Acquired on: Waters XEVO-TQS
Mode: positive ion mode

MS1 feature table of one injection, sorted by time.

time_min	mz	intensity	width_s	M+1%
15.88	458.289	5.5e6	23	-
15.88	337.639	5.3e6	58	-
15.88	338.727	5.2e6	58	-
15.88	458.481	5.1e6	20	-
15.88	338.663	4.9e6	64	-
15.88	250.528	4.1e6	90	-
15.93	339.111	8.4e6	42	-
15.93	339.367	7.8e6	52	-
15.93	338.983	7.4e6	45	-
15.93	338.919	7.1e6	42	-
15.93	338.599	7.1e6	58	-
15.93	338.791	7.0e6	52	-
15.93	339.495	6.8e6	16	-
15.93	339.175	6.6e6	55	-
15.93	339.303	6.5e6	49	-
15.93	338.855	6.4e6	45	-
15.93	339.559	5.6e6	33	-
15.93	486.323	5.6e6	19	-
15.93	486.195	5.5e6	19	-
15.93	486.003	5.2e6	19	-
15.93	485.875	4.5e6	25	-
15.99	161.945	7.0e6	118	-
15.99	486.067	6.7e6	22	-
15.99	339.431	5.6e6	49	-
15.99	486.131	4.9e6	22	-
16.04	421.678	8.3e6	140	-
16.04	130.070	5.3e6	13	-
16.04	250.656	4.9e6	118	-
16.04	252.896	4.7e6	93	-
16.04	146.776	4.4e6	66	-
16.04	120.150	4.4e6	70	-
16.04	161.497	4.3e6	79	-
16.04	201.820	3.3e6	41	-
16.09	514.037	8.3e6	28	-
16.09	513.909	6.9e6	28	-
16.09	514.613	5.8e6	32	-
16.09	395.244	4.9e6	63	-
16.09	253.088	4.5e6	79	-
16.09	394.732	4.2e6	77	-
16.09	367.913	4.0e6	28	-
16.09	253.024	4.0e6	96	-
16.09	368.233	3.7e6	54	-
16.14	514.421	8.5e6	28	-
16.14	514.485	7.9e6	25	-
16.14	513.973	7.4e6	28	-
16.14	513.845	5.4e6	28	-
16.14	251.040	4.8e6	109	-
16.14	486.579	4.5e6	19	-
16.14	514.741	4.3e6	35	-
16.14	514.933	4.2e6	16	-
16.14	252.576	4.1e6	93	-
16.14	202.140	4.0e6	82	-
16.14	515.125	3.9e6	16	-
16.14	515.317	3.7e6	19	-
16.14	368.169	3.6e6	82	-
16.14	368.554	3.4e6	25	-
16.14	252.448	3.0e6	19	-
16.20	514.101	7.7e6	25	-
16.20	514.549	7.6e6	32	-
16.20	367.977	4.5e6	76	-
16.20	252.704	4.4e6	112	-
16.20	514.997	4.2e6	19	-
16.20	513.781	4.0e6	19	-
16.20	515.061	3.9e6	19	-
16.20	250.464	3.9e6	79	-
16.20	251.104	3.7e6	109	-
16.20	252.512	3.7e6	55	-
16.20	515.509	3.7e6	16	-
16.20	515.381	3.7e6	19	-
16.20	184.987	3.2e6	54	-
16.20	350.632	3.1e6	38	-
16.20	514.869	3.1e6	22	-
16.25	162.073	7.4e6	121	-
16.25	514.677	5.3e6	28	-
16.25	515.253	4.8e6	32	-
16.25	515.189	4.4e6	19	-
16.25	367.849	4.4e6	28	-
16.25	120.214	4.0e6	25	-
16.25	395.308	3.5e6	57	-
16.25	385.835	3.2e6	28	-
16.25	368.490	3.0e6	28	-
16.25	408.173	3.0e6	28	-
16.30	422.446	3.5e6	51	-
16.30	422.510	3.3e6	54	-
16.30	146.840	3.1e6	54	-
16.30	392.107	2.9e6	19	-
16.35	162.009	6.8e6	101	-
16.35	422.318	6.1e6	144	-
16.35	368.041	4.8e6	57	-
16.35	422.766	3.3e6	63	-
16.41	421.806	8.4e6	200	-
16.41	179.290	8.2e6	102	-
16.41	178.458	7.9e6	57	-
16.41	162.201	5.1e6	96	-
16.41	163.929	5.0e6	63	-
16.41	190.555	3.8e6	66	-
16.41	368.297	3.7e6	54	-
16.46	181.146	6.0e6	101	-
16.46	250.848	5.7e6	137	-
16.51	161.625	5.9e6	115	-
16.51	161.561	5.6e6	92	-
16.51	202.332	3.4e6	47	-
16.51	281.187	2.3e6	28	-
16.57	162.137	5.9e6	115	-
16.57	163.993	4.5e6	79	-
16.57	146.648	3.9e6	51	-
16.57	362.217	3.2e6	32	-
16.57	348.136	3.0e6	44	-
16.57	374.954	2.9e6	16	-
16.57	350.056	2.7e6	19	-
16.62	180.762	6.4e6	98	-
16.62	120.022	4.9e6	89	-
16.62	119.702	3.8e6	73	-
16.62	422.958	3.7e6	47	-
16.62	271.842	3.1e6	38	-
16.62	270.178	2.6e6	22	-
16.62	272.098	2.6e6	38	-
16.62	369.962	2.5e6	32	-
16.62	374.250	2.4e6	16	-
16.67	161.881	6.5e6	125	-
16.67	163.865	4.6e6	82	-
16.67	181.211	4.6e6	99	-
16.67	167.257	3.8e6	80	-
16.67	164.185	3.7e6	79	-
16.67	280.866	3.4e6	22	-
16.67	281.058	3.3e6	32	-
16.67	267.425	2.9e6	41	-
16.67	264.673	2.7e6	28	-
16.67	352.104	2.5e6	22	-
16.72	348.072	3.4e6	28	-
16.72	146.584	3.1e6	41	-
16.72	280.674	3.1e6	28	-
16.72	281.122	2.9e6	28	-
16.72	148.440	2.7e6	25	-
16.72	201.756	2.6e6	25	-
16.72	330.919	2.5e6	16	-
16.72	373.802	2.5e6	25	-
16.72	423.214	2.4e6	28	-
16.78	161.689	6.9e6	112	-
16.78	161.817	6.4e6	118	-
16.78	422.382	5.5e6	85	-
16.78	421.486	4.5e6	102	-
16.78	120.214	3.3e6	35	-
16.78	375.978	2.8e6	35	-
16.83	421.614	7.0e6	163	-
16.83	161.753	6.2e6	125	-
16.83	180.698	5.8e6	112	-
16.83	350.568	3.2e6	32	-
16.83	163.545	2.5e6	19	-
16.88	422.254	7.5e6	137	-
16.88	423.086	4.1e6	51	-
16.88	423.150	3.4e6	25	-
16.88	149.336	3.1e6	25	-
16.88	267.489	3.1e6	66	-
17.04	180.634	5.6e6	101	-
17.04	144.536	4.3e6	57	-
17.04	279.138	3.3e6	19	-
17.09	422.638	3.7e6	66	-
17.09	278.882	2.9e6	16	-
17.09	369.898	2.8e6	19	-
17.09	367.913	2.5e6	32	-
17.15	181.082	7.4e6	134	-
17.15	181.275	4.8e6	82	-
17.15	278.690	3.9e6	28	-
17.25	180.954	7.4e6	115	-
17.25	180.890	6.8e6	98	-
17.25	181.018	6.4e6	131	-
17.30	180.826	7.2e6	98	-
17.30	269.730	4.9e6	109	-
17.30	422.894	4.7e6	73	-
17.46	144.856	8.3e6	47	-
17.46	288.739	5.9e6	35	-
17.46	145.112	5.9e6	51	-
17.46	796.300	5.6e6	25	-
17.46	796.364	5.5e6	22	-
17.46	280.866	5.1e6	25	-
17.52	386.219	7.6e6	123	-
17.52	144.920	7.3e6	41	-
17.52	144.792	6.8e6	108	-
17.52	246.880	6.4e6	22	-
17.52	287.907	6.0e6	25	-
17.52	810.381	5.9e6	28	-
17.52	345.000	5.7e6	32	-
17.52	337.703	5.7e6	28	-
17.57	385.579	8.0e6	120	-
17.57	144.664	7.5e6	70	-
17.57	434.991	7.4e6	165	-
17.57	144.728	7.3e6	114	-
17.57	287.011	6.9e6	101	-
17.57	375.018	6.9e6	111	-
17.57	314.725	6.8e6	89	-
17.57	230.942	6.7e6	89	-
17.57	230.878	6.6e6	44	-
17.57	330.086	6.3e6	44	-
17.57	230.814	6.2e6	79	-
17.57	230.750	6.1e6	32	-
17.57	407.725	6.0e6	22	-
17.57	347.880	5.9e6	44	-
17.57	407.853	5.8e6	22	-
17.57	267.681	4.7e6	118	-
17.62	375.082	8.4e6	120	-
17.62	314.917	8.0e6	190	-
17.62	329.958	7.7e6	41	-
17.62	434.863	7.7e6	152	-
17.62	302.116	6.9e6	25	-
17.62	358.505	6.8e6	60	-
17.62	374.506	6.3e6	47	-
17.62	123.670	6.1e6	32	-
17.62	431.855	5.7e6	22	-
17.62	343.911	5.6e6	25	-
17.62	810.125	5.4e6	28	-
17.62	351.080	5.1e6	44	-
17.67	265.185	7.8e6	95	-
17.67	329.830	7.6e6	38	-
17.67	264.929	7.4e6	123	-
17.67	303.012	7.2e6	32	-
17.67	264.865	7.1e6	66	-
17.67	286.819	6.9e6	57	-
17.67	416.941	6.7e6	19	-
17.67	280.995	6.6e6	63	-
17.67	345.128	6.0e6	19	-
17.67	144.984	6.0e6	92	-
17.67	288.867	6.0e6	47	-
17.67	416.749	5.7e6	25	-
17.67	824.526	5.6e6	22	-
17.73	314.981	8.4e6	155	-
17.73	314.789	8.3e6	79	-
17.73	264.737	7.6e6	70	-
17.73	435.119	7.5e6	98	-
17.73	375.146	7.3e6	60	-
17.73	181.659	7.3e6	326	-
17.73	231.007	7.2e6	60	-
17.73	260.897	7.1e6	165	-
17.73	314.661	7.0e6	76	-
17.73	289.891	6.9e6	253	-
17.73	824.398	6.9e6	32	-
17.73	402.220	6.8e6	95	-
17.73	288.995	6.6e6	60	-
17.73	374.570	6.5e6	79	-
17.73	417.069	6.4e6	32	-
17.73	286.755	6.2e6	95	-
17.73	145.048	6.2e6	117	-
17.73	288.931	6.1e6	101	-
17.73	261.153	6.0e6	19	-
17.73	824.206	6.0e6	16	-
17.73	262.945	6.0e6	32	-
17.73	330.150	6.0e6	54	-
17.73	289.187	5.9e6	25	-
17.73	277.986	5.8e6	136	-
17.73	224.030	5.4e6	22	-
17.78	358.569	8.1e6	66	-
17.78	260.961	8.0e6	206	-
17.78	290.083	7.6e6	225	-
17.78	330.598	7.4e6	133	-
17.78	286.947	7.3e6	60	-
17.78	303.076	7.2e6	51	-
17.78	414.957	7.1e6	44	-
17.78	301.860	6.9e6	51	-
17.78	287.139	6.9e6	70	-
17.78	275.938	6.7e6	60	-
17.78	289.763	6.7e6	183	-
17.78	417.005	6.5e6	98	-
17.78	302.948	6.5e6	57	-
17.78	278.114	6.4e6	22	-
17.78	289.059	6.3e6	51	-
17.78	346.664	6.3e6	383	-
17.78	281.122	6.2e6	38	-
17.78	271.906	6.2e6	22	-
17.78	359.273	6.1e6	54	-
17.78	289.123	6.0e6	44	-
17.78	824.334	6.0e6	32	-
17.78	345.064	5.9e6	38	-
17.78	414.637	5.7e6	19	-
17.78	302.756	5.5e6	54	-
17.78	125.142	5.3e6	25	-
17.83	337.319	8.4e6	209	-
17.83	302.052	8.1e6	41	-
17.83	374.698	8.1e6	82	-
17.83	135.959	7.5e6	19	-
17.83	120.086	7.2e6	38	-
17.83	416.877	7.0e6	70	-
17.83	407.661	7.0e6	22	-
17.83	402.156	6.9e6	76	-
17.83	120.022	6.8e6	95	-
17.83	223.966	6.3e6	28	-
17.83	329.894	6.2e6	57	-
17.83	247.008	6.2e6	25	-
17.83	288.803	6.2e6	38	-
17.83	290.211	6.2e6	44	-
17.83	289.635	6.2e6	32	-
17.83	408.109	6.1e6	38	-
17.83	119.894	6.1e6	108	-
17.83	272.034	6.0e6	22	-
17.83	288.099	6.0e6	41	-
17.83	435.247	5.9e6	82	-
17.83	348.008	5.8e6	41	-
17.83	417.197	5.8e6	32	-
17.83	331.239	5.4e6	35	-
17.88	331.174	7.6e6	120	-
17.88	346.792	7.6e6	193	-
17.88	261.089	7.5e6	47	-
17.88	315.173	7.5e6	76	-
17.88	347.176	7.3e6	187	-
17.88	374.634	7.2e6	66	-
17.88	287.203	7.0e6	51	-
17.88	290.147	6.9e6	85	-
17.88	290.019	6.8e6	187	-
17.88	414.765	6.8e6	95	-
17.88	265.121	6.5e6	92	-
17.88	264.801	6.5e6	57	-
17.88	281.058	6.2e6	79	-
17.88	280.738	6.2e6	51	-
17.88	260.769	6.0e6	82	-
17.88	385.451	6.0e6	19	-
17.88	375.210	5.8e6	22	-
17.88	277.922	5.7e6	142	-
17.94	401.708	8.4e6	272	-
17.94	434.735	8.1e6	104	-
17.94	315.045	8.1e6	171	-
17.94	363.561	8.0e6	266	-
17.94	184.923	7.9e6	316	-
17.94	346.920	7.8e6	301	-
17.94	374.762	7.6e6	225	-
17.94	264.609	7.6e6	38	-
17.94	407.981	7.5e6	63	-
17.94	264.993	7.2e6	92	-
17.94	301.988	7.0e6	51	-
17.94	414.829	6.9e6	70	-
17.94	401.516	6.5e6	54	-
17.94	407.789	6.1e6	60	-
17.94	386.283	5.8e6	44	-
17.94	407.917	5.5e6	76	-
17.99	386.155	8.3e6	146	-
17.99	314.853	8.2e6	98	-
17.99	185.243	7.2e6	165	-
17.99	286.691	6.9e6	44	-
17.99	350.952	6.9e6	57	-
17.99	421.742	6.8e6	28	-
17.99	278.050	6.7e6	51	-
17.99	415.085	6.6e6	60	-
17.99	401.452	6.5e6	16	-
17.99	346.472	6.5e6	345	-
17.99	350.248	5.9e6	101	-
18.04	359.209	8.5e6	114	-
18.04	435.055	8.5e6	114	-
18.04	374.954	8.3e6	183	-
18.04	401.580	8.3e6	231	-
18.04	184.795	7.8e6	206	-
18.04	260.833	7.8e6	221	-
18.04	435.183	7.5e6	85	-
18.04	434.671	7.0e6	85	-
18.04	346.728	6.8e6	294	-
18.04	350.888	6.8e6	66	-
18.04	302.884	6.7e6	85	-
18.04	337.703	6.6e6	22	-
18.04	408.045	6.6e6	60	-
18.04	415.021	6.6e6	60	-
18.04	347.944	6.5e6	63	-
18.04	348.072	6.5e6	22	-
18.04	223.838	6.5e6	28	-
18.04	231.070	6.2e6	63	-
18.04	263.137	6.0e6	57	-
18.04	280.674	5.9e6	25	-
18.04	385.515	5.9e6	89	-
18.04	431.919	5.4e6	25	-
18.09	349.544	7.8e6	22	-
18.09	330.662	7.7e6	180	-
18.09	289.955	7.7e6	177	-
18.09	434.799	7.5e6	70	-
18.09	288.035	6.9e6	25	-
18.09	286.883	6.7e6	57	-
18.09	347.240	6.7e6	161	-
18.09	117.653	6.3e6	171	-
18.09	385.003	6.2e6	22	-
18.09	329.766	6.1e6	38	-
18.09	318.950	6.0e6	76	-
18.09	275.362	6.0e6	123	-
18.09	287.779	5.9e6	25	-
18.09	247.200	5.8e6	79	-
18.09	344.872	5.0e6	13	-
18.15	336.551	7.9e6	212	-
18.15	312.549	7.2e6	231	-
18.15	337.767	7.2e6	66	-
18.15	314.021	6.8e6	199	-
18.15	246.688	6.7e6	54	-
18.15	363.497	6.6e6	127	-
18.15	190.683	6.1e6	22	-
18.15	265.057	6.1e6	127	-
18.15	287.971	6.0e6	60	-
18.15	328.678	6.0e6	32	-
18.15	153.880	6.0e6	19	-
18.15	278.818	5.9e6	13	-
18.15	247.136	5.5e6	51	-
18.20	184.987	7.5e6	237	-
18.20	349.672	7.3e6	206	-
18.20	338.343	6.9e6	41	-
18.20	184.731	6.6e6	190	-
18.20	416.813	6.0e6	98	-
18.20	190.747	5.9e6	25	-
18.20	351.080	5.5e6	19	-
